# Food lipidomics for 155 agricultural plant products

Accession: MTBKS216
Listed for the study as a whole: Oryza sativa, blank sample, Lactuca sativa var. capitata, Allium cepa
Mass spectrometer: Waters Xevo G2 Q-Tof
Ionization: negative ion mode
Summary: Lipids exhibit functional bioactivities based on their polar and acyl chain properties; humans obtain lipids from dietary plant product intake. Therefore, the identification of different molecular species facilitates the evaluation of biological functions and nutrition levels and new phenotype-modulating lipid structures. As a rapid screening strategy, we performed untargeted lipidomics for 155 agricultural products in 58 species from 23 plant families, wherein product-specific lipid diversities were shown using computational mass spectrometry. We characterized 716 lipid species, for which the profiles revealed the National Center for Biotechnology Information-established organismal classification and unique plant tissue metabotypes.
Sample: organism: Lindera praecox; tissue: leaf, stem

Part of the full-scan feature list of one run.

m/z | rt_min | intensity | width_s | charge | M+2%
1103.929 | 9.79 | 3.3e2 | 3 | - | -
123.057 | 9.79 | 1.6e2 | 2 | - | -
261.892 | 9.79 | 3.1e2 | 1 | - | -
134.032 | 9.79 | 1.9e2 | 2 | - | -
116.927 | 9.79 | 1.5e2 | 2 | - | -
120.055 | 9.79 | 1.4e2 | 4 | - | -
300.203 | 9.80 | 1.9e2 | 2 | - | -
672.467 | 9.80 | 2.5e2 | 2 | - | -
759.456 | 9.81 | 2.9e2 | 3 | - | -
669.453 | 9.81 | 4.9e2 | 4 | - | -
320.713 | 9.81 | 3.0e2 | 1 | - | -
158.976 | 9.81 | 8.0e2 | 9 | - | -
195.814 | 9.81 | 5.4e2 | 2 | - | -
221.841 | 9.82 | 3.4e2 | 3 | - | -
299.198 | 9.82 | 6.7e2 | 3 | - | -
693.429 | 9.82 | 5.0e2 | 2 | - | -
1004.858 | 9.83 | 4.2e2 | 1 | - | -
243.951 | 9.83 | 2.2e2 | 3 | - | -
142.882 | 9.83 | 2.6e2 | 2 | - | -
199.807 | 9.83 | 4.3e2 | 3 | - | -
320.717 | 9.83 | 1.9e2 | 2 | - | -
318.715 | 9.83 | 1.6e2 | 2 | - | -
322.709 | 9.84 | 3.0e2 | 2 | - | -
145.930 | 9.84 | 1.3e2 | 2 | - | -
1101.890 | 9.84 | 5.1e2 | 2 | - | -
485.284 | 9.85 | 1.4e2 | 3 | - | -
699.493 | 9.86 | 2.1e2 | 2 | - | -
1029.852 | 9.86 | 2.2e2 | 2 | - | -
123.057 | 9.86 | 1.9e2 | 3 | - | -
344.184 | 9.86 | 1.6e2 | 3 | - | -
299.201 | 9.86 | 6.2e2 | 3 | - | -
671.464 | 9.86 | 6.1e2 | 2 | - | -
144.885 | 9.86 | 1.9e2 | 3 | - | -
583.506 | 9.87 | 2.0e2 | 3 | - | -
910.813 | 9.87 | 1.5e2 | 2 | - | -
673.467 | 9.87 | 2.9e2 | 2 | - | -
134.033 | 9.87 | 1.9e2 | 3 | - | -
695.465 | 9.88 | 5.1e2 | 7 | - | -
583.515 | 9.88 | 3.0e2 | 2 | - | -
491.363 | 9.88 | 1.6e2 | 1 | - | -
1017.838 | 9.88 | 1.5e2 | 3 | - | -
320.713 | 9.88 | 2.2e2 | 3 | - | -
182.833 | 9.88 | 1.4e2 | 3 | - | -
693.457 | 9.89 | 4.2e2 | 2 | - | -
669.439 | 9.89 | 3.2e2 | 5 | - | -
199.805 | 9.89 | 2.5e2 | 2 | - | -
112.986 | 9.89 | 2.4e2 | 2 | - | -
1002.847 | 9.89 | 1.8e2 | 3 | - | -
219.845 | 9.90 | 4.3e2 | 2 | - | -
159.069 | 9.90 | 2.0e2 | 2 | - | -
756.436 | 9.91 | 2.2e2 | 1 | - | -
101.936 | 9.91 | 1.3e2 | 4 | - | -
1051.877 | 9.91 | 2.4e2 | 2 | 1 | -
130.042 | 9.91 | 1.6e2 | 2 | - | -
485.288 | 9.91 | 1.6e2 | 2 | - | -
319.224 | 9.92 | 1.5e2 | 2 | - | -
109.036 | 9.92 | 4.0e2 | 1 | - | -
197.806 | 9.92 | 3.5e2 | 6 | - | -
159.975 | 9.93 | 2.9e2 | 4 | - | -
231.929 | 9.93 | 1.7e2 | 2 | - | -
951.527 | 9.93 | 1.4e2 | 3 | - | -
139.009 | 9.93 | 2.7e2 | 3 | - | -
182.838 | 9.93 | 2.0e2 | 5 | - | -
255.824 | 9.93 | 3.2e2 | 2 | - | -
320.712 | 9.94 | 4.7e2 | 2 | - | -
322.716 | 9.94 | 4.2e2 | 2 | - | -
146.966 | 9.94 | 4.0e2 | 3 | - | -
937.541 | 9.94 | 1.8e2 | 2 | - | -
669.460 | 9.94 | 4.4e2 | 1 | - | -
691.436 | 9.94 | 1.9e2 | 2 | - | -
124.051 | 9.94 | 1.5e2 | 3 | - | -
127.050 | 9.94 | 1.5e2 | 2 | - | -
1052.872 | 9.95 | 1.8e2 | 4 | - | -
109.040 | 9.96 | 7.9e2 | 1 | - | -
221.843 | 9.96 | 2.2e2 | 4 | - | -
954.852 | 9.96 | 1.9e2 | 2 | - | -
224.901 | 9.96 | 1.5e2 | 3 | - | -
937.520 | 9.96 | 4.0e2 | 2 | - | -
697.472 | 9.96 | 2.1e2 | 3 | - | -
286.757 | 9.97 | 1.5e2 | 2 | - | -
144.878 | 9.98 | 3.3e2 | 4 | - | -
139.004 | 9.98 | 2.2e2 | 2 | - | -
102.931 | 9.98 | 2.0e2 | 1 | - | -
895.833 | 9.98 | 1.9e2 | 2 | - | -
110.044 | 9.99 | 1.4e2 | 1 | - | -
555.470 | 9.99 | 2.6e2 | 2 | - | -
669.428 | 9.99 | 2.1e2 | 2 | - | -
669.480 | 9.99 | 2.0e2 | 2 | - | -
101.935 | 9.99 | 1.7e2 | 2 | - | -
319.229 | 9.99 | 2.1e2 | 3 | - | -
324.709 | 9.99 | 1.7e2 | 2 | - | -
257.820 | 10.00 | 1.7e2 | 5 | - | -
300.200 | 10.00 | 1.6e2 | 2 | - | -
299.202 | 10.00 | 6.5e2 | 3 | - | -
219.840 | 10.00 | 3.1e2 | 3 | - | -
144.883 | 10.00 | 2.8e2 | 4 | - | -
672.467 | 10.01 | 2.8e2 | 2 | - | -
142.878 | 10.01 | 4.5e2 | 2 | - | -
583.513 | 10.02 | 3.4e2 | 2 | - | -
1129.939 | 10.02 | 1.6e2 | 3 | - | -
257.817 | 10.02 | 1.6e2 | 2 | - | -
197.809 | 10.03 | 4.2e2 | 5 | - | -
293.173 | 10.03 | 1.9e2 | 3 | - | -
255.818 | 10.03 | 1.4e2 | 3 | - | -
939.528 | 10.03 | 1.3e2 | 1 | - | -
696.479 | 10.04 | 3.0e2 | 4 | - | -
265.150 | 10.04 | 2.8e2 | 3 | - | -
669.450 | 10.04 | 3.8e2 | 3 | - | -
672.456 | 10.04 | 2.5e2 | 3 | - | -
261.897 | 10.04 | 2.0e2 | 3 | - | -
134.894 | 10.04 | 1.7e2 | 3 | - | -
142.883 | 10.05 | 4.6e2 | 1 | - | -
322.715 | 10.05 | 3.4e2 | 3 | - | -
671.466 | 10.06 | 6.4e2 | 11 | - | -
106.042 | 10.06 | 2.7e2 | 1 | - | -
670.450 | 10.06 | 1.8e2 | 4 | - | -
107.024 | 10.06 | 1.7e2 | 2 | - | -
195.807 | 10.07 | 3.3e2 | 3 | - | -
693.453 | 10.07 | 2.3e2 | 2 | - | -
583.517 | 10.07 | 1.8e2 | 2 | - | -
1032.889 | 10.07 | 1.4e2 | 4 | - | -
139.006 | 10.07 | 1.4e2 | 3 | - | -
197.807 | 10.08 | 4.1e2 | 2 | - | -
322.710 | 10.08 | 3.3e2 | 3 | - | -
951.523 | 10.08 | 2.5e2 | 3 | - | -
219.845 | 10.09 | 3.9e2 | 5 | - | -
1031.903 | 10.09 | 2.6e2 | 3 | - | -
1051.870 | 10.09 | 1.4e2 | 2 | - | -
695.467 | 10.09 | 3.9e2 | 4 | - | -
1031.924 | 10.09 | 3.5e2 | 2 | - | -
148.047 | 10.09 | 3.3e2 | 2 | - | -
672.470 | 10.09 | 3.1e2 | 2 | - | -
324.711 | 10.09 | 2.4e2 | 3 | - | -
951.501 | 10.10 | 3.6e2 | 2 | 1 | -
756.447 | 10.10 | 3.3e2 | 2 | - | -
299.204 | 10.10 | 7.6e2 | 3 | - | -
696.485 | 10.10 | 2.8e2 | 2 | - | -
255.820 | 10.10 | 2.3e2 | 2 | - | -
197.804 | 10.10 | 3.7e2 | 2 | - | -
938.538 | 10.10 | 1.8e2 | 2 | - | -
142.887 | 10.10 | 1.5e2 | 2 | - | -
144.882 | 10.11 | 4.0e2 | 6 | - | -
101.932 | 10.11 | 1.5e2 | 7 | - | -
219.840 | 10.12 | 3.2e2 | 4 | - | -
199.806 | 10.12 | 2.3e2 | 2 | - | -
158.890 | 10.12 | 1.8e2 | 2 | - | -
288.751 | 10.13 | 1.4e2 | 2 | - | -
322.717 | 10.13 | 3.5e2 | 2 | - | -
124.054 | 10.13 | 2.4e2 | 2 | - | -
195.811 | 10.14 | 2.4e2 | 4 | - | -
221.837 | 10.14 | 1.9e2 | 2 | - | -
611.542 | 10.15 | 1.8e2 | 1 | - | -
187.940 | 10.15 | 1.6e2 | 3 | - | -
201.958 | 10.15 | 1.6e2 | 3 | - | -
693.447 | 10.16 | 5.8e2 | 2 | - | -
324.718 | 10.16 | 2.8e2 | 2 | - | -
669.456 | 10.17 | 3.7e2 | 4 | - | -
695.457 | 10.17 | 2.8e2 | 2 | - | -
146.968 | 10.17 | 4.6e2 | 3 | - | -
1118.039 | 10.17 | 2.5e2 | 2 | - | -
756.456 | 10.18 | 1.4e2 | 4 | - | -
197.806 | 10.18 | 4.3e2 | 4 | - | -
221.842 | 10.19 | 2.1e2 | 3 | - | -
852.835 | 10.20 | 5.6e2 | 2 | - | -
937.544 | 10.20 | 1.9e2 | 2 | - | -
109.043 | 10.21 | 4.8e2 | 3 | - | -
142.884 | 10.21 | 2.9e2 | 4 | - | -
121.041 | 10.21 | 1.9e2 | 1 | - | -
696.465 | 10.21 | 2.3e2 | 4 | - | -
124.055 | 10.21 | 2.2e2 | 3 | - | -
693.456 | 10.22 | 2.5e2 | 3 | - | -
1031.894 | 10.22 | 2.0e2 | 2 | 1 | -
299.201 | 10.23 | 7.7e2 | 4 | - | -
142.875 | 10.23 | 1.8e2 | 2 | - | -
320.715 | 10.23 | 2.8e2 | 7 | - | -
695.469 | 10.24 | 6.9e2 | 1 | - | -
853.830 | 10.24 | 3.8e2 | 3 | - | -
672.471 | 10.24 | 2.9e2 | 2 | - | -
142.880 | 10.24 | 4.7e2 | 2 | - | -
197.809 | 10.24 | 3.0e2 | 2 | - | -
243.954 | 10.24 | 1.5e2 | 2 | - | -
671.476 | 10.25 | 5.1e2 | 1 | - | -
219.846 | 10.25 | 4.0e2 | 2 | - | -
1030.862 | 10.25 | 3.3e2 | 4 | 1 | -
182.836 | 10.25 | 1.9e2 | 2 | - | -
139.003 | 10.25 | 1.4e2 | 2 | - | -
136.047 | 10.26 | 2.1e2 | 2 | - | -
121.040 | 10.26 | 1.6e2 | 3 | - | -
123.057 | 10.26 | 1.4e2 | 2 | - | -
691.439 | 10.27 | 1.6e2 | 4 | - | -
299.197 | 10.28 | 6.7e2 | 2 | - | -
257.815 | 10.28 | 1.4e2 | 2 | - | -
697.483 | 10.28 | 2.2e2 | 4 | - | -
142.884 | 10.28 | 1.8e2 | 2 | - | -
101.935 | 10.28 | 1.6e2 | 3 | - | -
293.180 | 10.28 | 1.8e2 | 3 | - | -
320.716 | 10.29 | 3.7e2 | 2 | - | -
144.883 | 10.29 | 3.6e2 | 3 | - | -
584.526 | 10.30 | 3.1e2 | 2 | - | -
672.468 | 10.30 | 2.7e2 | 3 | - | -
136.051 | 10.30 | 1.9e2 | 2 | - | -
255.818 | 10.30 | 1.7e2 | 3 | - | -
1130.911 | 10.30 | 1.4e2 | 2 | - | -
851.814 | 10.31 | 1.7e2 | 2 | - | -
144.880 | 10.32 | 3.9e2 | 3 | - | -
937.529 | 10.32 | 1.6e2 | 2 | - | -
261.894 | 10.33 | 1.7e2 | 2 | - | -
197.805 | 10.33 | 3.4e2 | 4 | - | -
669.460 | 10.34 | 3.3e2 | 2 | 1 | -
146.965 | 10.35 | 3.6e2 | 7 | - | -
219.844 | 10.35 | 3.3e2 | 3 | - | -
1045.882 | 10.35 | 1.4e2 | 2 | - | -
146.960 | 10.36 | 3.0e2 | 3 | - | -
693.449 | 10.36 | 2.6e2 | 2 | - | -
106.039 | 10.36 | 1.8e2 | 5 | - | -
221.839 | 10.36 | 2.5e2 | 3 | - | -
219.841 | 10.37 | 3.6e2 | 2 | - | -
138.020 | 10.37 | 1.9e2 | 2 | - | -
669.446 | 10.38 | 4.1e2 | 5 | - | -
199.805 | 10.38 | 2.0e2 | 3 | - | -
696.458 | 10.39 | 2.3e2 | 1 | - | -
243.955 | 10.39 | 1.7e2 | 1 | - | -
134.039 | 10.39 | 1.7e2 | 2 | - | -
322.712 | 10.39 | 3.3e2 | 4 | - | -
182.835 | 10.39 | 2.1e2 | 7 | - | -
938.533 | 10.39 | 1.5e2 | 2 | - | -
162.893 | 10.39 | 1.5e2 | 2 | - | -
169.873 | 10.39 | 1.5e2 | 1 | - | -
583.506 | 10.40 | 6.0e2 | 1 | - | -
319.223 | 10.40 | 2.9e2 | 7 | - | -
100.932 | 10.40 | 8.1e2 | 3 | - | -
123.057 | 10.40 | 1.5e2 | 3 | - | -
195.809 | 10.41 | 4.1e2 | 6 | - | -
122.034 | 10.41 | 1.5e2 | 3 | - | -
671.461 | 10.42 | 6.1e2 | 5 | - | -
134.034 | 10.42 | 1.8e2 | 4 | - | -
485.281 | 10.43 | 2.9e2 | 2 | - | -
136.050 | 10.43 | 2.0e2 | 4 | - | -
243.898 | 10.43 | 1.9e2 | 3 | - | -
115.917 | 10.43 | 1.6e2 | 3 | - | -
319.226 | 10.44 | 2.5e2 | 2 | - | -
1103.046 | 10.44 | 1.6e2 | 2 | - | -
146.960 | 10.44 | 3.5e2 | 1 | - | -
199.809 | 10.44 | 1.9e2 | 1 | - | -
299.204 | 10.45 | 5.8e2 | 4 | - | -
693.454 | 10.45 | 4.0e2 | 5 | - | -
144.882 | 10.45 | 2.6e2 | 3 | - | -
672.461 | 10.45 | 2.0e2 | 6 | 1 | -
142.877 | 10.45 | 6.0e2 | 2 | - | -
866.848 | 10.46 | 1.8e2 | 2 | - | -
146.876 | 10.46 | 1.8e2 | 1 | - | -
101.937 | 10.46 | 2.2e2 | 2 | - | -
124.050 | 10.46 | 1.6e2 | 4 | - | -
937.526 | 10.46 | 1.3e2 | 3 | - | -
257.820 | 10.47 | 2.4e2 | 2 | - | -
322.717 | 10.47 | 2.2e2 | 3 | - | -
119.021 | 10.47 | 1.7e2 | 2 | - | -
695.460 | 10.48 | 3.5e2 | 5 | - | -
221.844 | 10.48 | 3.4e2 | 2 | - | -
219.847 | 10.49 | 5.1e2 | 3 | - | -
320.710 | 10.49 | 3.1e2 | 2 | - | -
322.712 | 10.49 | 2.1e2 | 1 | - | -
320.719 | 10.50 | 3.5e2 | 3 | - | -
156.978 | 10.50 | 1.4e2 | 3 | - | -
299.199 | 10.50 | 6.7e2 | 4 | - | -
197.808 | 10.50 | 5.2e2 | 1 | - | -
144.880 | 10.50 | 2.8e2 | 2 | - | -
107.024 | 10.50 | 1.3e2 | 3 | - | -
195.813 | 10.51 | 3.1e2 | 1 | - | -
101.930 | 10.51 | 2.2e2 | 4 | - | -
322.718 | 10.51 | 2.1e2 | 3 | - | -
144.873 | 10.52 | 3.6e2 | 2 | - | -
130.040 | 10.52 | 2.4e2 | 3 | - | -
299.205 | 10.53 | 5.4e2 | 2 | - | -
583.523 | 10.53 | 1.4e2 | 2 | - | -
144.877 | 10.55 | 3.6e2 | 2 | - | -
695.465 | 10.55 | 5.3e2 | 2 | - | -
672.460 | 10.55 | 2.5e2 | 3 | - | -
197.811 | 10.55 | 4.5e2 | 2 | - | -
693.454 | 10.55 | 2.5e2 | 4 | - | -
670.457 | 10.55 | 2.4e2 | 3 | - | -
142.881 | 10.56 | 3.8e2 | 5 | - | -
159.972 | 10.56 | 3.4e2 | 2 | - | -
673.488 | 10.57 | 2.3e2 | 3 | - | -
187.941 | 10.57 | 2.2e2 | 2 | - | -
320.714 | 10.57 | 2.6e2 | 3 | - | -
195.810 | 10.57 | 2.7e2 | 4 | - | -
300.206 | 10.58 | 2.5e2 | 1 | - | -
199.803 | 10.58 | 2.2e2 | 2 | - | -
199.807 | 10.59 | 1.7e2 | 3 | - | -
319.225 | 10.59 | 1.3e2 | 2 | - | -
320.720 | 10.60 | 3.7e2 | 4 | - | -
138.015 | 10.60 | 1.4e2 | 3 | - | -
673.495 | 10.60 | 2.8e2 | 2 | - | -
187.944 | 10.60 | 2.5e2 | 2 | - | -
673.473 | 10.61 | 2.1e2 | 1 | - | -
144.884 | 10.61 | 3.3e2 | 2 | - | -
159.977 | 10.62 | 3.7e2 | 1 | - | -
195.814 | 10.62 | 3.0e2 | 3 | - | -
322.719 | 10.62 | 2.4e2 | 2 | - | -
121.040 | 10.63 | 2.6e2 | 3 | - | -
124.049 | 10.63 | 1.5e2 | 2 | - | -
146.965 | 10.64 | 3.6e2 | 5 | - | -
756.451 | 10.64 | 1.9e2 | 2 | - | -
669.447 | 10.64 | 5.8e2 | 3 | - | -
243.895 | 10.64 | 1.7e2 | 1 | - | -
672.473 | 10.65 | 2.2e2 | 4 | - | -
221.841 | 10.65 | 3.4e2 | 2 | - | -
696.463 | 10.65 | 3.6e2 | 2 | - | -
938.530 | 10.65 | 1.4e2 | 2 | - | -
322.715 | 10.66 | 2.6e2 | 5 | - | -
158.975 | 10.67 | 8.1e2 | 8 | - | -
669.456 | 10.67 | 4.6e2 | 2 | - | -
695.465 | 10.67 | 3.0e2 | 3 | - | -
142.881 | 10.68 | 4.7e2 | 1 | - | -
299.203 | 10.69 | 6.9e2 | 7 | - | -
882.854 | 10.69 | 2.9e2 | 2 | - | -
732.439 | 10.69 | 2.1e2 | 3 | - | -
881.850 | 10.70 | 2.2e2 | 2 | - | -
144.878 | 10.70 | 4.5e2 | 2 | - | -
142.880 | 10.70 | 3.5e2 | 3 | - | -
101.933 | 10.71 | 2.3e2 | 2 | - | -
1157.962 | 10.71 | 2.0e2 | 2 | 1 | -
199.807 | 10.71 | 1.7e2 | 3 | - | -
112.998 | 10.71 | 1.5e2 | 2 | - | -
144.882 | 10.72 | 4.3e2 | 5 | - | -
106.041 | 10.72 | 1.5e2 | 3 | - | -
261.891 | 10.72 | 3.1e2 | 1 | - | -
670.446 | 10.72 | 1.5e2 | 3 | - | -
146.961 | 10.73 | 4.0e2 | 2 | - | -
187.941 | 10.74 | 2.9e2 | 4 | - | -
322.714 | 10.75 | 3.5e2 | 2 | - | -
221.846 | 10.75 | 2.5e2 | 3 | - | -
320.714 | 10.75 | 2.7e2 | 2 | - | -
121.041 | 10.75 | 1.7e2 | 2 | - | -
180.842 | 10.75 | 8.0e2 | 4 | - | -
732.444 | 10.75 | 2.0e2 | 2 | - | -
101.934 | 10.75 | 1.9e2 | 2 | - | -
231.929 | 10.75 | 1.7e2 | 2 | - | -
142.880 | 10.76 | 3.3e2 | 3 | - | -
324.714 | 10.76 | 2.4e2 | 2 | - | -
109.039 | 10.77 | 7.2e2 | 4 | - | -
695.475 | 10.77 | 6.7e2 | 2 | - | -
195.810 | 10.77 | 5.8e2 | 2 | - | -
221.838 | 10.78 | 2.6e2 | 4 | - | -
697.469 | 10.78 | 1.8e2 | 2 | - | -
180.860 | 10.78 | 1.5e2 | 2 | - | -
1158.988 | 10.78 | 1.4e2 | 2 | - | -
144.878 | 10.79 | 4.5e2 | 3 | - | -
138.020 | 10.79 | 1.6e2 | 2 | - | -
144.922 | 10.79 | 1.5e2 | 4 | - | -
219.841 | 10.79 | 2.8e2 | 2 | - | -
180.841 | 10.80 | 6.1e2 | 4 | - | -
148.052 | 10.80 | 2.6e2 | 4 | - | -
756.442 | 10.80 | 2.2e2 | 3 | - | -
197.810 | 10.81 | 6.2e2 | 4 | - | -
199.799 | 10.81 | 3.1e2 | 2 | - | -
101.933 | 10.81 | 2.2e2 | 3 | - | -
142.885 | 10.82 | 2.0e2 | 2 | - | -
485.287 | 10.82 | 1.6e2 | 2 | - | -
106.039 | 10.82 | 1.7e2 | 2 | - | -
243.899 | 10.83 | 1.8e2 | 2 | - | -
673.484 | 10.83 | 1.8e2 | 2 | - | -
695.469 | 10.84 | 4.0e2 | 2 | - | -
322.711 | 10.84 | 2.7e2 | 3 | - | -
124.050 | 10.84 | 1.8e2 | 3 | - | -
119.947 | 10.84 | 1.6e2 | 2 | - | -
123.055 | 10.85 | 1.6e2 | 3 | - | -
672.474 | 10.86 | 2.6e2 | 2 | - | -
693.452 | 10.86 | 2.7e2 | 5 | - | -
696.463 | 10.86 | 1.7e2 | 1 | - | -
144.880 | 10.86 | 3.5e2 | 3 | - | -
695.470 | 10.87 | 3.6e2 | 3 | - | -
318.717 | 10.87 | 1.7e2 | 2 | - | -
144.920 | 10.87 | 1.6e2 | 2 | - | -
695.456 | 10.87 | 3.3e2 | 2 | - | -
146.968 | 10.87 | 3.2e2 | 2 | - | -
697.476 | 10.88 | 3.0e2 | 1 | - | -
611.545 | 10.88 | 1.6e2 | 3 | - | -
148.048 | 10.88 | 1.9e2 | 2 | - | -
320.713 | 10.89 | 4.0e2 | 2 | - | -
195.811 | 10.89 | 2.6e2 | 3 | - | -
197.805 | 10.89 | 4.8e2 | 3 | - | -
138.017 | 10.89 | 1.9e2 | 3 | - | -
1131.096 | 10.90 | 1.9e2 | 4 | - | -
673.472 | 10.90 | 4.4e2 | 2 | - | -
130.043 | 10.90 | 2.6e2 | 2 | - | -
324.716 | 10.90 | 2.3e2 | 3 | - | -
146.963 | 10.92 | 2.9e2 | 2 | - | -
696.458 | 10.92 | 2.0e2 | 2 | - | -
107.024 | 10.92 | 1.5e2 | 2 | - | -
951.522 | 10.93 | 4.0e2 | 2 | - | -
938.546 | 10.93 | 2.3e2 | 2 | - | -
157.929 | 10.93 | 2.1e2 | 1 | - | -
195.810 | 10.93 | 2.6e2 | 1 | - | -
201.957 | 10.93 | 1.8e2 | 2 | - | -
671.465 | 10.94 | 7.8e2 | 3 | - | -
197.811 | 10.94 | 3.9e2 | 1 | - | -
669.456 | 10.94 | 4.2e2 | 2 | - | -
734.462 | 10.95 | 2.2e2 | 3 | - | -
